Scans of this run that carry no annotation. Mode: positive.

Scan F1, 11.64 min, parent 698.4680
peak|Ion m/z|rel. int.
1|132.1588|156
2|158.9634|276
3|173.1507|136
4|209.0371|143
5|226.9519|1000
6|231.1375|121
7|249.1510|136
8|294.9364|136
9|299.1756|156
10|301.1616|143
11|311.3025|146
12|348.9836|140
13|362.9310|136
14|417.5028|162
15|423.9072|171
16|430.9109|384
17|442.0229|130
18|466.5375|124
19|498.9013|181
20|540.6256|121
21|562.1157|127
22|566.8913|251
23|583.7025|140
24|586.7499|156
25|598.8633|127
26|641.4330|181
27|654.8694|121
28|695.7284|124
29|696.0103|124
30|696.6378|289

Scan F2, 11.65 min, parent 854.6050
peak|Ion m/z|rel. int.
1|136.0560|190
2|136.0861|174
3|146.0705|149
4|169.0741|130
5|214.9749|162
6|224.9957|124
7|226.9547|749
8|294.9369|137
9|378.8708|134
10|379.9252|174
11|405.3408|152
12|415.2206|165
13|430.9105|199
14|437.0663|134
15|456.8692|162
16|460.8081|134
17|466.5309|140
18|469.1675|162
19|494.5570|214
20|554.4183|127
21|559.2742|158
22|566.8918|199
23|575.5096|174
24|583.8740|130
25|610.6190|236
26|612.6443|158
27|641.6845|140
28|652.8593|127
29|676.5733|134
30|716.7472|140
31|718.7839|137
32|720.6632|127
33|770.8694|162
34|851.8146|196
35|852.6231|1000
36|852.7169|186

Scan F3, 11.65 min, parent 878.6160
peak|Ion m/z|rel. int.
1|107.0468|345
2|157.1033|522
3|158.9645|664
4|198.9558|354
5|214.9737|354
6|251.1938|407
7|253.0677|389
8|288.2720|354
9|292.2865|345
10|301.1788|531
11|301.2030|434
12|308.9893|434
13|321.2366|389
14|420.8846|354
15|430.9195|956
16|459.2586|443
17|467.5525|416
18|494.5698|451
19|499.9159|363
20|515.8775|354
21|535.2549|363
22|537.4099|380
23|558.8600|416
24|577.5261|345
25|578.8229|363
26|595.2794|407
27|596.2445|345
28|605.2405|398
29|625.5252|389
30|636.6500|620
31|637.6334|796
32|648.3314|354
33|810.5175|380
34|851.1329|372
35|875.6351|1000
36|876.6490|566

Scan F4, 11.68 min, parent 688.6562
peak|Ion m/z|rel. int.
1|105.0667|357
2|158.9667|696
3|173.1534|487
4|216.9220|322
5|226.9510|826
6|227.1251|348
7|243.1749|417
8|249.1416|574
9|254.9836|357
10|267.0950|330
11|284.8158|374
12|295.1960|330
13|301.2027|348
14|342.1362|417
15|368.2284|322
16|385.2230|322
17|420.8889|417
18|466.3528|417
19|488.7747|322
20|519.4003|313
21|556.7775|278
22|566.8915|313
23|580.5672|313
24|626.3121|322
25|645.4364|348
26|645.5375|348
27|655.3484|374
28|673.5228|374
29|684.8187|304
30|684.8655|374
31|685.4339|1000
32|685.6152|600
33|686.1265|330
34|686.4391|739
35|686.6476|530

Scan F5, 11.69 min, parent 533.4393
peak|Ion m/z|rel. int.
1|158.9657|201
2|226.9507|1000
3|265.9576|134
4|284.2952|147
5|284.3354|117
6|287.7922|147
7|294.9565|167
8|303.3272|127
9|308.3109|130
10|310.9126|171
11|311.0144|140
12|327.0407|120
13|352.3612|234
14|352.8344|134
15|397.3351|134
16|399.1778|154
17|401.9380|127
18|413.2640|134
19|422.7891|147
20|430.9260|120
21|433.3290|127
22|453.1671|147
23|453.7846|151
24|466.9456|117
25|477.4018|154
26|489.4350|120
27|495.5733|181
28|502.0670|127
29|502.6023|124
30|507.2768|157
31|515.5427|157
32|523.4852|127
33|530.5229|284
34|531.3669|288
35|531.5310|408

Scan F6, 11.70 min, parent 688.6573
peak|Ion m/z|rel. int.
1|193.1128|178
2|197.9800|207
3|214.1317|192
4|214.1521|226
5|226.9536|495
6|243.1747|192
7|246.0663|245
8|255.7625|216
9|256.9669|197
10|279.1911|178
11|289.2356|231
12|299.1134|202
13|343.1820|192
14|346.2007|197
15|420.8951|255
16|429.3287|197
17|437.3947|216
18|483.7582|231
19|489.4344|183
20|489.7647|183
21|524.4828|221
22|537.5941|188
23|556.1156|197
24|571.3632|207
25|584.6400|221
26|620.9094|183
27|629.5330|207
28|642.1788|188
29|653.1589|183
30|668.6555|202
31|673.4292|226
32|684.4275|240
33|685.4382|1000
34|685.6098|183
35|686.4452|466
36|686.5846|264

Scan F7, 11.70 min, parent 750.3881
peak|Ion m/z|rel. int.
1|158.9618|54
2|182.0774|53
3|226.9526|146
4|243.9574|55
5|315.0565|57
6|363.9367|97
7|401.9420|49
8|434.3700|50
9|465.5490|53
10|466.5463|115
11|473.2323|50
12|494.5651|99
13|495.5663|92
14|511.6820|60
15|535.4091|52
16|536.3120|60
17|547.0762|61
18|591.3767|48
19|610.6524|56
20|634.8770|52
21|693.3425|107
22|694.3566|123
23|709.2223|55
24|709.3780|1000
25|710.3817|530
26|711.3836|423
27|712.3845|229
28|713.3867|85
29|746.7061|64
30|746.8417|168
31|746.9316|50
32|747.5300|50
33|747.7238|74
34|747.8428|81
35|748.6058|50
36|748.8528|95

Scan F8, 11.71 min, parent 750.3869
peak|Ion m/z|rel. int.
1|226.9523|52
2|230.9290|33
3|289.1752|31
4|371.1788|32
5|371.7695|33
6|378.8983|33
7|395.0263|42
8|467.5572|36
9|474.9316|37
10|487.1880|34
11|494.5710|45
12|524.8392|40
13|527.9395|32
14|536.6171|33
15|542.9236|34
16|544.9380|36
17|565.1589|36
18|611.4257|38
19|627.6379|32
20|681.9941|33
21|685.5640|33
22|693.3381|49
23|693.3485|34
24|695.3404|58
25|709.3802|1000
26|710.3116|34
27|710.3854|310
28|710.5012|33
29|711.3807|544
30|712.3835|87
31|713.3920|68
32|732.4814|43
33|746.8398|165
34|747.6105|43
35|747.8534|88
36|748.8533|51

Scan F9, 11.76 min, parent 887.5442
peak|Ion m/z|rel. int.
1|135.1056|83
2|158.9567|122
3|226.9491|272
4|311.3125|105
5|352.8938|92
6|362.9270|92
7|363.2267|82
8|430.9065|90
9|437.2028|147
10|466.5312|128
11|467.5298|167
12|495.5759|125
13|515.2368|183
14|547.2735|222
15|548.2714|170
16|549.2436|162
17|551.6655|93
18|559.2402|122
19|560.2526|93
20|575.2648|425
21|576.2778|233
22|591.2792|88
23|592.2675|145
24|606.2551|105
25|607.2397|95
26|609.2737|260
27|611.2505|87
28|720.8544|100
29|806.4984|83
30|825.5269|97
31|828.5471|97
32|883.6618|157
33|884.6544|93
34|885.5508|1000
35|885.6221|147
36|885.7028|135

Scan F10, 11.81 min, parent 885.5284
peak|Ion m/z|rel. int.
1|119.0854|181
2|224.1951|197
3|226.9524|819
4|245.0059|185
5|247.9206|205
6|306.8588|189
7|362.9221|522
8|379.9365|249
9|419.1672|181
10|430.9225|357
11|466.5356|217
12|487.2508|313
13|498.8970|229
14|512.8890|189
15|515.2336|450
16|547.2672|366
17|551.2267|225
18|565.2383|181
19|575.2695|643
20|576.2655|229
21|591.2505|361
22|594.4731|181
23|607.2490|181
24|609.2647|442
25|611.2652|197
26|612.2680|189
27|739.3850|201
28|815.3568|197
29|825.5356|402
30|827.5474|261
31|881.6457|1000
32|881.7289|181
33|882.5828|193
34|882.6461|446
35|882.8262|185
36|883.6477|245

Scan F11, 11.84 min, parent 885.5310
peak|Ion m/z|rel. int.
1|158.9639|228
2|184.0508|296
3|215.9612|238
4|226.9500|947
5|245.1178|223
6|308.1916|257
7|317.2499|252
8|391.2371|248
9|430.9088|287
10|459.2155|291
11|466.5324|563
12|487.2474|272
13|515.2463|369
14|533.2286|272
15|549.2493|243
16|575.2647|233
17|583.8791|233
18|591.2621|646
19|592.2687|369
20|593.2805|325
21|606.2402|403
22|608.2574|238
23|609.2705|660
24|610.2816|728
25|611.0203|238
26|825.5226|568
27|826.5294|393
28|827.5349|311
29|880.6327|277
30|881.6373|1000
31|881.7207|456
32|881.8083|287
33|882.6382|878
34|882.7047|335
35|883.6589|369
36|883.8193|393

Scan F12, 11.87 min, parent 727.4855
peak|Ion m/z|rel. int.
1|158.9675|106
2|179.0716|99
3|226.9587|172
4|242.9327|102
5|252.8761|88
6|298.9690|79
7|320.9512|99
8|322.8543|84
9|339.2231|108
10|352.9167|132
11|355.1822|93
12|405.8456|104
13|424.1161|84
14|430.9200|102
15|431.9140|102
16|436.9620|77
17|438.4818|130
18|466.5416|104
19|488.8711|79
20|490.3772|115
21|523.1211|86
22|524.8157|77
23|556.8481|95
24|593.8234|88
25|636.8444|110
26|657.3530|99
27|685.4333|1000
28|686.4363|574
29|688.4363|86
30|690.2189|79
31|696.4968|79
32|724.0112|97
33|724.6164|86
34|724.6857|117
35|724.7932|79
36|725.1844|91

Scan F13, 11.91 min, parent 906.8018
peak|Ion m/z|rel. int.
1|132.0829|89
2|158.9612|227
3|226.9500|1000
4|251.1584|86
5|362.9275|194
6|460.2241|132
7|466.5343|137
8|498.9025|134
9|519.2380|113
10|521.2504|91
11|537.2513|93
12|547.2654|189
13|548.4489|105
14|552.6000|91
15|560.2989|89
16|561.2631|101
17|562.2574|105
18|566.6061|91
19|566.8746|137
20|575.2632|383
21|576.2598|194
22|577.2701|158
23|606.2476|93
24|623.2748|105
25|631.2452|127
26|634.8743|290
27|661.2974|100
28|662.3006|187
29|662.6544|113
30|702.8585|158
31|737.3555|89
32|770.8456|146
33|902.5695|112
34|903.5744|328
35|904.5651|481
36|904.6503|378

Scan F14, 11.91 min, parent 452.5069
peak|Ion m/z|rel. int.
1|123.1191|438
2|187.0325|427
3|226.9516|472
4|228.2745|551
5|228.9635|629
6|230.2753|506
7|242.2804|551
8|261.0168|731
9|339.6915|393
10|352.8185|1000
11|356.9086|449
12|385.1649|416
13|386.2457|405
14|413.2630|393
15|450.3658|427

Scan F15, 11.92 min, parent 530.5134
peak|Ion m/z|rel. int.
1|133.9559|97
2|158.0594|97
3|158.9630|279
4|173.9183|114
5|200.9588|142
6|205.1074|131
7|226.9511|1000
8|243.9381|97
9|258.9576|100
10|280.2788|109
11|362.9229|173
12|487.1245|150
13|487.3046|120
14|516.1562|97
15|527.5151|103
16|527.8139|187
17|528.4476|109
18|528.5082|111
19|528.5731|231

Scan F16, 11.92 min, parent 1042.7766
peak|Ion m/z|rel. int.
1|158.9612|76
2|219.0957|98
3|219.2371|85
4|225.0148|71
5|226.9490|784
6|294.9508|94
7|300.9949|92
8|345.3339|87
9|362.9272|511
10|362.9760|76
11|381.9749|80
12|384.3824|74
13|430.9119|195
14|431.9294|74
15|486.9708|82
16|498.8976|92
17|528.6052|85
18|531.3143|74
19|535.4651|1000
20|536.4664|195
21|563.3555|71
22|578.4142|78
23|702.9435|78
24|770.8527|376
25|771.8397|106
26|838.8447|124
27|838.9527|76
28|871.8015|90
29|882.9603|82
30|906.8203|245
31|908.5954|71
32|918.4841|69
33|964.8196|73
34|1038.5964|154
35|1039.5895|151
36|1040.5887|121

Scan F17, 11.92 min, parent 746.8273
peak|Ion m/z|rel. int.
1|158.9625|34
2|183.0288|25
3|200.9495|44
4|209.0796|28
5|226.9484|117
6|269.2090|28
7|301.2159|29
8|350.1918|29
9|362.9294|28
10|387.2046|27
11|430.8977|37
12|447.1324|29
13|451.4900|24
14|472.8958|28
15|488.4827|33
16|494.5575|28
17|498.8986|31
18|503.2155|26
19|521.2234|47
20|577.5195|28
21|614.1426|25
22|632.4359|28
23|646.2782|26
24|653.3125|73
25|654.8164|30
26|693.3436|71
27|705.4573|24
28|709.3784|1000
29|710.3785|327
30|710.4752|31
31|711.3871|100
32|716.3632|24
33|739.2751|29
34|743.7890|30
35|744.7449|48
36|744.8331|125

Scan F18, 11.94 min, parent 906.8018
peak|Ion m/z|rel. int.
1|158.9668|134
2|173.1270|131
3|216.9276|155
4|226.9505|875
5|228.9580|146
6|273.0994|134
7|294.9396|243
8|362.9257|492
9|391.2965|140
10|416.1534|134
11|430.9163|310
12|430.9670|140
13|498.9008|191
14|536.4630|225
15|544.1149|143
16|566.9712|188
17|575.2632|362
18|576.2766|195
19|606.2896|264
20|624.2938|222
21|625.2866|277
22|631.2441|146
23|634.8652|298
24|661.3019|444
25|662.3072|237
26|663.2982|176
27|702.8748|319
28|770.8586|401
29|802.5363|176
30|838.8073|155
31|872.8141|149
32|902.5843|134
33|902.9579|191
34|903.5654|1000
35|904.5668|571
36|904.6519|562

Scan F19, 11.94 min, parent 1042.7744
peak|Ion m/z|rel. int.
1|177.0929|29
2|226.9541|76
3|305.1494|28
4|336.9322|26
5|362.9274|42
6|430.9134|51
7|434.9340|29
8|457.3707|31
9|479.3821|29
10|498.9032|102
11|520.5748|27
12|535.4692|1000
13|536.2657|27
14|536.4727|219
15|536.5648|27
16|539.3763|26
17|566.8871|35
18|567.8719|31
19|634.8867|47
20|667.6983|26
21|685.3594|27
22|702.8580|53
23|758.5940|38
24|770.8584|28
25|802.7731|26
26|857.9968|29
27|906.8267|56
28|907.5359|28
29|920.6584|30
30|960.8199|26
31|968.4720|33
32|1038.5992|35
33|1038.6532|57
34|1039.5951|59
35|1040.6156|40
36|1040.8264|38

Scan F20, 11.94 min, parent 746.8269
peak|Ion m/z|rel. int.
1|140.9505|33
2|158.9693|30
3|226.9561|29
4|234.2337|30
5|243.9510|36
6|319.2170|30
7|379.9247|33
8|390.1164|28
9|392.1906|30
10|411.1103|32
11|446.8934|27
12|466.5295|27
13|467.5304|27
14|472.3406|37
15|473.1238|27
16|474.9588|34
17|494.5676|46
18|495.5642|30
19|508.5714|36
20|512.9340|42
21|553.5839|27
22|613.2318|29
23|638.8745|32
24|653.3279|36
25|654.3268|39
26|676.5777|28
27|677.4579|27
28|693.3387|118
29|709.3803|1000
30|710.3860|443
31|710.5104|28
32|711.3777|100
33|730.1495|36
34|743.5846|40
35|743.6606|30
36|744.8318|86

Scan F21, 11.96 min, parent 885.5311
peak|Ion m/z|rel. int.
1|136.0510|118
2|158.9645|118
3|200.1221|124
4|226.9511|320
5|362.9303|410
6|377.1910|203
7|460.2193|173
8|466.5264|247
9|467.4055|124
10|474.7354|143
11|494.5522|198
12|515.2472|210
13|531.2387|166
14|535.2797|191
15|547.2693|168
16|549.2474|141
17|550.2565|118
18|566.9209|120
19|575.2607|528
20|590.2637|129
21|605.4894|122
22|609.2693|201
23|778.1437|120
24|798.5663|120
25|825.5367|1000
26|825.6515|136
27|826.5358|509
28|827.5443|373
29|828.5451|235
30|881.6450|454
31|881.7661|254
32|882.5568|129
33|882.6451|443
34|882.7368|254
35|883.6521|288
36|883.7983|182

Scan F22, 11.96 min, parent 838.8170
peak|Ion m/z|rel. int.
1|136.0510|79
2|137.0557|75
3|158.9609|200
4|165.0892|69
5|176.1223|70
6|214.9653|70
7|216.9697|128
8|226.9521|1000
9|294.9500|70
10|309.1708|69
11|324.2608|66
12|335.2137|69
13|362.9290|70
14|363.9402|64
15|404.9236|69
16|430.9109|301
17|432.1948|75
18|435.1414|81
19|462.2439|70
20|486.3833|81
21|498.8954|93
22|535.4720|118
23|536.4758|66
24|566.8869|240
25|567.8893|99
26|586.4466|82
27|598.6263|107
28|599.6370|78
29|610.9274|87
30|634.8810|147
31|702.8636|264
32|704.8792|70
33|706.6219|67
34|790.8859|84
35|836.0169|67
36|836.6026|69

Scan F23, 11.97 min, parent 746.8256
peak|Ion m/z|rel. int.
1|90.9761|31
2|226.9524|70
3|256.9540|37
4|350.2520|34
5|367.3080|35
6|407.2175|32
7|408.9381|36
8|430.9117|32
9|453.8279|37
10|457.3068|45
11|465.2181|34
12|466.5367|33
13|494.5616|96
14|495.5552|35
15|506.5536|35
16|517.4374|43
17|534.6307|32
18|536.4637|44
19|540.9025|37
20|542.9270|31
21|543.2470|31
22|547.9652|39
23|592.1848|35
24|683.4485|36
25|693.3600|56
26|709.3781|1000
27|710.3836|238
28|710.9792|34
29|711.3175|38
30|711.3822|126
31|713.8401|38
32|738.2433|43
33|742.0169|39
34|743.8313|55
35|744.4006|34
36|744.8295|69

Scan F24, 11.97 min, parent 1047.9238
peak|Ion m/z|rel. int.
1|165.1225|55
2|226.9524|152
3|227.9575|59
4|284.1742|71
5|294.9343|72
6|302.9770|67
7|351.2472|55
8|423.2349|55
9|430.9008|56
10|443.2323|49
11|451.4780|63
12|462.9117|61
13|466.5368|56
14|479.3427|53
15|496.4461|67
16|506.8314|49
17|535.4692|1000
18|536.4714|485
19|536.5780|53
20|537.4781|72
21|538.4928|137
22|540.2408|48
23|553.4199|63
24|554.3519|51
25|557.4488|64
26|566.8668|59
27|668.8660|49
28|685.1664|53
29|745.4904|59
30|768.4479|56
31|801.7075|68
32|898.2905|59
33|907.8052|56
34|919.2819|65
35|943.2276|51
36|1043.8174|53

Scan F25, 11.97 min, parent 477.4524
peak|Ion m/z|rel. int.
1|158.9607|449
2|171.2050|393
3|206.8700|584
4|228.2508|438
5|242.2908|596
6|256.2645|1000
7|284.2916|427
8|338.9478|438
9|340.1470|483
10|368.4034|517
11|459.4627|416
12|461.2903|449
13|474.4926|775
14|475.3220|427

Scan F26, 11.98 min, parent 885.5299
peak|Ion m/z|rel. int.
1|158.9650|110
2|226.9537|252
3|299.0715|86
4|362.9295|148
5|430.9165|127
6|459.2128|119
7|466.5276|108
8|473.2303|108
9|487.2428|161
10|515.2443|216
11|531.2448|119
12|535.4700|96
13|547.2718|110
14|548.2692|122
15|549.2670|88
16|566.8849|99
17|575.2644|409
18|576.2629|253
19|577.2793|103
20|593.2672|140
21|609.2719|97
22|660.2514|85
23|775.5214|128
24|797.5399|100
25|817.7039|94
26|825.5271|1000
27|825.6105|157
28|826.5331|866
29|827.5308|221
30|838.6993|86
31|858.5585|89
32|869.5647|128
33|881.6355|255
34|882.6522|432
35|882.7804|97
36|883.6447|125

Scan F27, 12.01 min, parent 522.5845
peak|Ion m/z|rel. int.
1|115.1097|107
2|144.1076|104
3|150.9283|118
4|250.8775|123
5|252.8925|129
6|270.3185|190
7|317.9019|150
8|320.8627|204
9|320.8894|121
10|330.8402|110
11|341.1672|123
12|352.6985|118
13|358.9451|104
14|380.2961|129
15|385.1795|209
16|388.8504|147
17|409.4482|110
18|446.3915|118
19|455.3086|142
20|457.2033|126
21|464.5174|113
22|466.7719|177
23|480.5123|380
24|481.5135|188
25|488.3546|129
26|489.2918|126
27|489.8114|169
28|506.5298|104
29|518.8357|104
30|519.3163|118
31|519.5975|104
32|520.3644|104
33|520.4811|126
34|520.5800|1000
35|520.8276|107

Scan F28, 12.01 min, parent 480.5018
peak|Ion m/z|rel. int.
1|130.9052|434
2|194.0840|359
3|215.8701|566
4|226.9514|472
5|228.2290|349
6|229.2253|415
7|242.2840|773
8|243.2824|387
9|244.9397|368
10|256.2622|1000
11|270.3135|368
12|284.2942|859
13|312.2816|330
14|312.3293|377
15|326.3382|406
16|347.1851|368
17|347.7230|472
18|385.2134|340
19|403.8140|368
20|434.4306|396
21|443.2436|359
22|454.1192|406
23|478.3268|708
24|478.5220|698
25|478.8797|368

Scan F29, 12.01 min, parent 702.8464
peak|Ion m/z|rel. int.
1|158.9627|362
2|197.9737|74
3|226.9507|1000
4|227.9586|141
5|242.9194|70
6|267.2694|72
7|288.9301|74
8|294.9536|109
9|297.0097|79
10|361.1201|85
11|362.9213|359
12|363.9355|89
13|378.3000|74
14|425.0412|98
15|430.9127|934
16|431.9216|189
17|446.8794|89
18|462.9232|83
19|466.5310|261
20|493.4606|81
21|498.8941|386
22|498.9487|72
23|499.9138|115
24|517.2729|76
25|566.6283|76
26|566.8885|192
27|593.4041|79
28|615.6569|91
29|669.9728|83
30|698.1442|81
31|698.4774|70
32|698.9785|152
33|699.4963|165
34|699.6805|70
35|700.6143|128
36|700.6621|81

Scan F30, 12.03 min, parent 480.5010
peak|Ion m/z|rel. int.
1|102.0893|198
2|129.1126|186
3|158.1519|240
4|159.1546|169
5|214.2067|164
6|219.0513|202
7|228.2307|308
8|229.2013|186
9|242.2834|173
10|254.2850|186
11|256.2614|1000
12|257.2583|249
13|274.0104|186
14|284.2888|295
15|298.3179|148
16|312.3239|148
17|320.8646|194
18|338.2110|156
19|341.2592|156
20|371.1579|169
21|374.0120|164
22|385.3815|207
23|411.1253|148
24|449.2133|198
25|477.4959|169
26|478.2112|194
27|478.4073|156
28|478.5273|169

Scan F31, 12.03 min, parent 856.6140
peak|Ion m/z|rel. int.
1|105.0808|80
2|135.0474|74
3|135.0775|70
4|158.9671|121
5|173.1343|67
6|197.9710|58
7|214.9662|143
8|216.9653|99
9|226.9516|306
10|242.9226|58
11|243.9503|71
12|251.1266|106
13|373.2042|73
14|374.1467|67
15|430.8997|60
16|447.9025|61
17|466.3723|64
18|466.5197|64
19|610.6198|76
20|612.6375|289
21|613.6505|99
22|621.3389|66
23|640.6714|124
24|641.6645|93
25|697.7239|74
26|719.8298|68
27|740.6550|85
28|760.2098|60
29|833.2437|76
30|847.0935|68
31|849.9399|64
32|851.5768|60
33|852.6143|211
34|853.6223|364
35|854.3957|68
36|854.6284|1000

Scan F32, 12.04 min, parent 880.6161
peak|Ion m/z|rel. int.
1|194.1950|94
2|216.9739|121
3|217.1027|109
4|218.0217|85
5|226.9487|379
6|243.0015|90
7|336.9276|156
8|371.1815|119
9|430.9136|109
10|434.2524|98
11|459.2030|132
12|468.5366|96
13|474.9467|90
14|486.8738|113
15|492.2635|94
16|515.2700|96
17|547.2675|87
18|548.2853|94
19|571.4185|90
20|575.2670|196
21|587.4902|96
22|593.2819|151
23|607.2374|94
24|615.3264|98
25|638.6263|96
26|763.7090|92
27|779.0691|92
28|808.9910|104
29|809.6151|126
30|825.5296|1000
31|826.5264|220
32|844.6279|117
33|876.6888|87
34|878.2705|98
35|878.6304|930
36|878.8398|90

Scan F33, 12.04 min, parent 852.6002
peak|Ion m/z|rel. int.
1|90.9740|413
2|136.1203|495
3|156.9828|367
4|158.9653|514
5|174.9485|358
6|214.9693|422
7|224.9926|468
8|226.9503|835
9|228.9513|339
10|243.0067|385
11|244.9990|422
12|259.9159|505
13|294.9350|349
14|312.9502|349
15|349.1459|404
16|362.9311|339
17|430.9086|597
18|444.8457|376
19|455.1378|514
20|466.5381|404
21|535.1265|358
22|610.6309|514
23|611.6344|615
24|612.6462|679
25|613.6649|358
26|615.4053|385
27|634.8625|422
28|640.6676|1000
29|671.2958|367
30|737.2415|358
31|743.3004|376
32|782.9511|367
33|806.7284|349
34|837.7017|349
35|838.8469|413
36|849.8876|349

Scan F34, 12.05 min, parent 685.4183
peak|Ion m/z|rel. int.
1|171.0075|201
2|198.0838|175
3|205.0853|186
4|226.9519|654
5|248.1743|231
6|249.1440|286
7|249.1745|283
8|287.1649|178
9|289.1782|561
10|290.1836|182
11|320.8552|167
12|329.2116|327
13|330.2096|324
14|333.1116|193
15|357.2434|186
16|358.2441|305
17|362.9291|298
18|469.3531|167
19|508.1279|182
20|518.8516|197
21|523.7953|201
22|552.3259|182
23|572.9155|182
24|620.3993|167
25|639.5402|539
26|641.5269|167
27|662.9100|175
28|671.7576|175
29|677.7180|260
30|683.4209|1000
31|683.6347|171

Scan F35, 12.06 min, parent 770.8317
peak|Ion m/z|rel. int.
1|108.0795|122
2|135.0018|79
3|153.1621|92
4|158.9633|198
5|215.1669|93
6|226.9515|1000
7|229.0155|82
8|244.9623|69
9|284.2418|71
10|289.1445|71
11|291.1615|90
12|291.1955|71
13|294.1336|72
14|294.9431|76
15|329.2437|69
16|357.2407|69
17|362.9286|153
18|371.1517|88
19|394.0181|71
20|430.0510|82
21|430.9118|283
22|431.9167|95
23|462.0052|87
24|498.9021|548
25|499.9164|104
26|566.8906|235
27|579.8817|77
28|596.1490|109
29|634.8781|117
30|635.8798|74
31|699.4836|95
32|702.8701|77
33|706.6481|93
34|726.1230|82
35|737.4391|72
36|768.6387|100

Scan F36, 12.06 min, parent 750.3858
peak|Ion m/z|rel. int.
1|144.0892|107
2|158.9643|124
3|219.1789|78
4|226.9516|248
5|228.9613|89
6|376.7241|80
7|378.9019|72
8|407.3708|85
9|430.9156|146
10|458.9091|78
11|481.8740|94
12|494.5416|80
13|496.6021|93
14|508.5721|96
15|515.9319|83
16|603.4257|72
17|611.6320|83
18|620.4092|87
19|634.9127|93
20|679.3353|111
21|682.6728|81
22|685.4351|206
23|685.9023|98
24|686.4391|130
25|693.3542|109
26|695.3389|74
27|709.3781|1000
28|710.3843|333
29|711.3760|363
30|712.3785|191
31|746.4701|107
32|746.6985|109
33|746.8453|150
34|747.8497|452
35|748.6636|117
36|748.8510|124

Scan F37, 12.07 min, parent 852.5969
peak|Ion m/z|rel. int.
1|158.9626|423
2|187.2346|230
3|189.1357|225
4|194.1098|203
5|208.1432|180
6|211.1284|288
7|214.9698|230
8|215.9763|387
9|226.9528|1000
10|283.2562|185
11|325.0503|194
12|326.2138|185
13|347.2460|185
14|362.9267|212
15|376.2839|198
16|378.9019|234
17|430.9160|248
18|453.0320|203
19|488.8187|198
20|494.5554|360
21|515.8821|203
22|569.5052|225
23|592.8134|221
24|610.6169|419
25|612.6364|189
26|634.8927|198
27|641.6818|243
28|658.6232|198
29|683.8243|212
30|685.4415|378
31|718.8215|234
32|784.9269|216
33|848.6643|207
34|849.7693|333
35|850.1813|243
36|850.6035|239

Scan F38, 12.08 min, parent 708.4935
peak|Ion m/z|rel. int.
1|242.8959|34
2|271.2188|37
3|297.1656|37
4|343.2232|38
5|379.8674|46
6|383.1409|126
7|439.2071|154
8|440.2037|54
9|492.5750|35
10|495.2665|1000
11|496.2678|238
12|497.2727|58
13|498.2775|38
14|498.8936|37
15|506.9492|34
16|511.9756|43
17|551.3287|396
18|552.3292|209
19|553.3315|81
20|592.8547|39
21|607.3987|134
22|608.3962|80
23|609.3932|34
24|633.4248|34
25|638.6367|46
26|641.9581|39
27|663.4555|597
28|663.6179|45
29|664.4500|323
30|665.4647|93
31|692.6900|43
32|704.9529|35
33|705.4957|35
34|706.5496|43
35|706.6105|39
36|706.7225|55

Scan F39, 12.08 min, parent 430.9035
peak|Ion m/z|rel. int.
1|90.8720|90
2|142.9425|96
3|156.9886|82
4|158.9622|236
5|204.0835|70
6|226.9513|1000
7|243.0137|93
8|244.9628|95
9|315.1595|80
10|345.1542|56
11|362.9370|77
12|363.2619|66
13|428.2497|59

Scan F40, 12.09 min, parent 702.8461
peak|Ion m/z|rel. int.
1|158.9644|365
2|163.1139|93
3|226.9514|1000
4|230.9654|97
5|294.9427|123
6|295.0048|95
7|306.1661|81
8|322.8834|81
9|362.9334|362
10|428.7317|93
11|430.9142|856
12|431.9315|140
13|432.9179|89
14|495.2748|127
15|495.3217|93
16|498.9012|260
17|499.9164|83
18|521.2255|83
19|551.3336|129
20|556.8630|83
21|563.0414|95
22|566.8921|286
23|566.9962|102
24|599.9017|85
25|607.3825|148
26|634.8754|155
27|663.4581|159
28|669.4648|102
29|679.0921|81
30|698.9861|121
31|699.4783|104
32|699.4985|117
33|699.5083|135
34|700.4899|81
35|700.6136|117
36|700.6681|131

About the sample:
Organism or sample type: Cyanobacteria
Instrument: maXis
Preparation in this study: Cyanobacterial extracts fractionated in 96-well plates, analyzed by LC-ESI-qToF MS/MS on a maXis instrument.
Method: LC-ESI-qToF MS/MS, maXis
Data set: Cyanobacteria
